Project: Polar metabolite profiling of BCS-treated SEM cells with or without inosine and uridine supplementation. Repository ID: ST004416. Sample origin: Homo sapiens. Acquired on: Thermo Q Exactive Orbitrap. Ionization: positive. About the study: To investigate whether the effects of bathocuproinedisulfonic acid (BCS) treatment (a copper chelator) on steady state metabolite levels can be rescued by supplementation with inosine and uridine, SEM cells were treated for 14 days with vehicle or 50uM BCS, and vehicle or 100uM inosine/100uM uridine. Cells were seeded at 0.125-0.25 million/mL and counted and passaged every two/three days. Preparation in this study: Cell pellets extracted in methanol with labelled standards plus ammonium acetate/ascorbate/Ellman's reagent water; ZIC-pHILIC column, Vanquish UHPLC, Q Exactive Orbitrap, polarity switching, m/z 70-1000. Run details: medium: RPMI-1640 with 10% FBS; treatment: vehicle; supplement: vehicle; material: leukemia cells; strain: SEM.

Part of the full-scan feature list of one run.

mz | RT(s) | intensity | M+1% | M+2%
271.095 | 19 | 7.1e5 | - | -
269.114 | 20 | 1.2e5 | - | -
223.217 | 20 | 9.6e4 | - | -
269.087 | 20 | 8.9e4 | - | -
167.107 | 20 | 7.7e4 | - | -
254.108 | 21 | 5.3e5 | - | -
172.116 | 21 | 6.0e4 | - | -
319.284 | 21 | 5.6e4 | - | -
125.096 | 21 | 5.5e4 | - | -
140.082 | 22 | 2.2e5 | - | -
137.082 | 22 | 2.1e5 | - | -
272.098 | 22 | 1.9e5 | - | -
156.077 | 22 | 1.4e5 | - | -
299.073 | 22 | 1.2e5 | - | -
122.071 | 22 | 9.4e4 | - | -
367.132 | 22 | 7.7e4 | - | -
227.200 | 22 | 5.9e4 | - | -
114.066 | 22 | 5.8e4 | - | -
537.536 | 22 | 5.6e4 | - | -
358.367 | 24 | 4.6e5 | 30 | -
330.336 | 24 | 2.6e5 | 22 | -
73.076 | 24 | 7.1e4 | - | -
148.060 | 24 | 6.2e4 | - | -
156.081 | 25 | 2.1e5 | - | -
184.112 | 25 | 9.2e4 | - | -
680.432 | 25 | 7.3e4 | - | -
173.201 | 25 | 6.4e4 | - | -
294.206 | 25 | 5.8e4 | - | -
145.076 | 26 | 2.6e5 | - | -
147.055 | 26 | 1.1e5 | - | -
141.091 | 26 | 7.0e4 | - | -
152.034 | 26 | 6.0e4 | - | -
274.273 | 27 | 9.7e5 | 18 | -
377.325 | 27 | 5.7e4 | - | -
246.242 | 28 | 3.9e5 | - | -
261.242 | 28 | 7.7e4 | - | -
228.185 | 28 | 7.1e4 | - | -
184.073 | 28 | 5.5e4 | - | -
190.107 | 30 | 1.3e5 | - | -
182.118 | 30 | 7.2e4 | - | -
